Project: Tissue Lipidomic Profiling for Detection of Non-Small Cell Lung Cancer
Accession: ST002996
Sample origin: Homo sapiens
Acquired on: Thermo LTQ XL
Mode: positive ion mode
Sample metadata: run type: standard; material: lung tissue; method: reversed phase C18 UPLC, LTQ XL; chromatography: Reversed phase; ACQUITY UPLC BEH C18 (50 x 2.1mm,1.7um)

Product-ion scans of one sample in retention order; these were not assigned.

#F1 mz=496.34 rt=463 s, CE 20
54.953:53.4
59.945:53.3
73.902:55.0
77.001:59.5
79.021:52.2
80.078:57.9
105.946:51.6
117.023:61.1
122.098:50.5
126.963:54.7
144.958:50.4
159.014:60.5
200.161:51.2
210.847:48.9
281.219:58.1
283.058:55.0
283.738:100.0
296.707:62.5
323.800:53.9
395.421:75.3
478.856:58.6
480.057:69.4

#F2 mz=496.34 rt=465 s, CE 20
52.062:38.0
63.962:40.3
68.006:42.2
68.956:41.8
121.048:38.1
124.075:37.7
127.852:50.1
146.039:41.4
163.090:39.6
172.833:38.9
261.064:42.3
283.737:100.0
306.258:41.9
326.242:41.7
375.397:40.7
421.160:39.4
421.177:37.7
429.769:37.5
429.797:61.1
480.572:40.2
484.257:40.6
484.303:46.4

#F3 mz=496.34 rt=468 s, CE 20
52.004:32.8
54.993:34.1
77.065:32.2
77.935:31.4
81.938:36.6
122.126:36.4
129.000:36.5
134.151:34.5
138.908:33.3
196.820:32.1
201.144:35.3
224.961:32.3
238.027:34.6
238.174:31.3
241.768:39.0
253.890:37.9
277.068:38.5
278.932:37.2
283.738:100.0
387.265:31.8
417.499:36.0
442.174:34.4

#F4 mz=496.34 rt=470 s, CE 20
69.093:28.8
88.970:30.7
117.022:31.9
133.143:29.7
133.958:26.8
139.135:28.7
146.172:30.4
173.797:26.8
175.173:26.8
184.158:29.3
188.084:29.3
191.027:35.4
221.254:29.1
226.143:28.4
258.074:27.3
283.737:100.0
315.782:34.2
344.009:29.7
370.314:29.9
373.141:27.4
440.496:27.2
464.831:28.0

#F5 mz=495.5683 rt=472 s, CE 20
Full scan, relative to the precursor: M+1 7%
55.915:7.3
59.070:8.9
83.010:7.3
95.950:8.9
99.858:8.5
109.903:9.7
128.959:8.1
174.905:8.4
193.054:7.5
215.130:7.7
283.737:28.0
304.727:8.8
306.349:9.5
317.738:10.1
344.327:7.7
356.215:7.2
369.839:8.2
385.007:10.2
440.480:8.9
487.663:9.0
495.568:100.0

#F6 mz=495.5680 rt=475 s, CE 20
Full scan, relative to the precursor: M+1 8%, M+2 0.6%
56.985:4.2
60.941:4.0
63.064:4.3
107.848:4.5
135.868:4.9
137.964:4.5
147.843:4.3
164.099:4.3
177.012:4.7
188.941:5.5
212.996:5.0
219.011:4.5
228.179:4.3
272.735:5.7
277.132:4.9
283.738:14.5
297.140:4.1
321.925:5.1
367.020:4.5
382.713:4.6
408.191:4.2
495.568:100.0

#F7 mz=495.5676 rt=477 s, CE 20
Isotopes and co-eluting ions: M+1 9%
56.053:4.3
60.918:3.7
62.953:3.8
63.078:4.3
109.019:3.6
141.065:4.0
154.806:4.2
157.059:3.9
206.217:3.4
225.204:3.4
246.289:3.9
283.737:12.5
299.339:4.3
315.775:4.5
319.818:4.2
328.116:4.2
399.348:4.1
418.318:4.0
426.095:3.5
433.475:3.9
465.003:3.8
495.568:100.0

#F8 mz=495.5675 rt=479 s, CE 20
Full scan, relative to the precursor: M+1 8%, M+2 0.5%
51.047:3.8
60.009:3.7
64.022:3.6
65.921:4.7
70.002:3.9
72.013:3.4
80.030:3.2
96.092:3.1
107.031:4.0
107.034:3.3
150.959:3.8
159.119:3.6
186.170:4.6
229.122:3.4
260.980:4.0
283.737:9.4
389.982:3.8
419.346:3.7
472.183:3.9
495.567:100.0

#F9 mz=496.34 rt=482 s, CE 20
50.977:46.3
53.994:49.6
56.981:40.2
57.073:51.2
64.045:50.2
78.918:49.2
80.082:44.9
96.024:41.1
114.872:45.9
127.107:45.4
133.015:52.9
141.183:49.7
163.974:47.3
227.941:39.4
233.148:48.2
255.166:44.8
283.736:100.0
293.128:43.7
351.832:46.8
443.868:45.5
478.729:47.4
491.473:41.8

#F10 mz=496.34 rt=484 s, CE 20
52.980:68.8
55.012:68.0
127.840:75.1
164.085:78.2
173.037:66.2
204.183:72.2
207.021:79.1
213.890:71.1
239.808:68.7
268.222:71.1
283.737:100.0
287.682:75.9
302.781:74.7
333.388:76.4
335.136:71.9
347.353:83.2
382.271:71.2
475.267:84.6

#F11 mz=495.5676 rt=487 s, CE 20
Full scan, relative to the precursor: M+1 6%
61.037:25.3
70.935:27.7
74.927:23.6
76.035:32.0
79.985:26.5
99.935:29.6
113.968:29.2
126.968:29.5
152.936:27.7
157.934:28.3
204.211:22.7
216.877:22.8
238.061:31.9
239.923:29.9
242.081:24.6
261.084:24.6
283.737:100.0
300.276:25.7
320.205:27.3
389.427:32.8
398.472:24.3
436.861:25.0

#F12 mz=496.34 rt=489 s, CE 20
51.064:44.4
54.080:40.2
60.960:39.9
62.965:46.3
74.922:44.1
89.056:51.3
93.925:41.7
99.953:47.0
105.005:41.2
135.003:44.1
146.840:43.8
154.868:40.7
208.988:44.7
212.058:45.5
226.967:40.7
235.889:45.9
249.994:45.1
252.179:45.2
283.738:100.0
300.164:54.8
435.899:42.7
481.714:51.6
